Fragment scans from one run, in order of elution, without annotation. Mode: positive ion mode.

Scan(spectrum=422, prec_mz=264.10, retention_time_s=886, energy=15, peaks=[
    (81.0841, 600),
    (84.9741, 782),
    (113.0677, 739),
    (127.9026, 543),
    (135.0143, 652),
    (149.0757, 629),
    (153.0027, 999),
    (155.1196, 890),
    (156.9018, 782),
    (167.0929, 500),
    (177.0241, 543),
    (182.9781, 803),
    (183.9212, 650),
    (189.0181, 586),
    (193.0839, 543),
    (201.0688, 956),
    (204.0207, 565),
    (210.1119, 565)
])

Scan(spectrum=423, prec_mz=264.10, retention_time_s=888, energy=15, peaks=[
    (56.9788, 459),
    (93.9167, 459),
    (114.0701, 798),
    (148.8705, 459),
    (149.1452, 499),
    (160.9881, 499),
    (174.9154, 519),
    (178.8630, 958),
    (178.9319, 559),
    (179.9008, 858),
    (180.8635, 999),
    (199.0913, 539),
    (205.8907, 479),
    (208.8752, 499),
    (208.9287, 519),
    (223.8953, 559),
    (225.0378, 878),
    (241.0985, 579)
])

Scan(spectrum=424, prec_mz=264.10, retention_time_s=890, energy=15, peaks=[
    (84.9749, 938),
    (86.0710, 754),
    (98.9895, 387),
    (105.0183, 387),
    (127.9017, 469),
    (144.9286, 387),
    (148.9155, 714),
    (150.8976, 449),
    (150.9546, 405),
    (167.9391, 527),
    (168.8773, 469),
    (188.9174, 469),
    (203.9068, 612),
    (204.9532, 469),
    (214.9065, 408),
    (224.9429, 510),
    (224.9956, 714),
    (235.8824, 999)
])

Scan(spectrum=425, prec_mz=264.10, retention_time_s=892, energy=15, peaks=[
    (59.0627, 512),
    (85.0415, 262),
    (110.9884, 999),
    (120.9949, 275),
    (168.9442, 250),
    (178.8939, 300),
    (180.8604, 262),
    (184.9154, 275),
    (188.9158, 262),
    (196.9420, 400),
    (198.9059, 375),
    (203.9049, 549),
    (207.0224, 268),
    (207.0315, 283),
    (207.8468, 350),
    (220.8693, 300),
    (239.9164, 250),
    (260.7967, 250)
])

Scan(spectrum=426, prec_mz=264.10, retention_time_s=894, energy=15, peaks=[
    (57.0813, 522),
    (84.9735, 911),
    (99.9438, 386),
    (128.8851, 999),
    (128.9670, 876),
    (133.1154, 579),
    (134.0736, 508),
    (138.0692, 420),
    (164.0984, 421),
    (164.9394, 386),
    (179.9154, 701),
    (185.9268, 906),
    (203.9349, 631),
    (205.9363, 438),
    (225.0437, 403),
    (227.8628, 456),
    (241.9080, 421),
    (254.8460, 456)
])

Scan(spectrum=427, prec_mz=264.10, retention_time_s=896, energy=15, peaks=[
    (84.9745, 985),
    (97.0452, 999),
    (128.9661, 724),
    (130.9253, 674),
    (147.9451, 549),
    (159.9875, 549),
    (187.9296, 749),
    (188.9370, 646),
    (190.9338, 549),
    (193.9594, 575),
    (196.9392, 699),
    (199.0724, 648),
    (208.9491, 874),
    (219.1640, 549),
    (221.9472, 575),
    (226.9961, 874),
    (238.9466, 549),
    (243.9007, 774)
])

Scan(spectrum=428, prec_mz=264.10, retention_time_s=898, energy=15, peaks=[
    (67.9464, 350),
    (84.9755, 577),
    (98.0754, 546),
    (120.0101, 430),
    (129.0867, 416),
    (144.0804, 999),
    (152.9183, 350),
    (162.8493, 331),
    (165.9159, 466),
    (170.9288, 383),
    (178.8450, 566),
    (189.0182, 350),
    (193.0427, 383),
    (207.0293, 549),
    (210.9629, 566),
    (241.2018, 316),
    (247.1830, 599),
    (250.0307, 350)
])

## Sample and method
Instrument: Waters SYNAPT G2-S
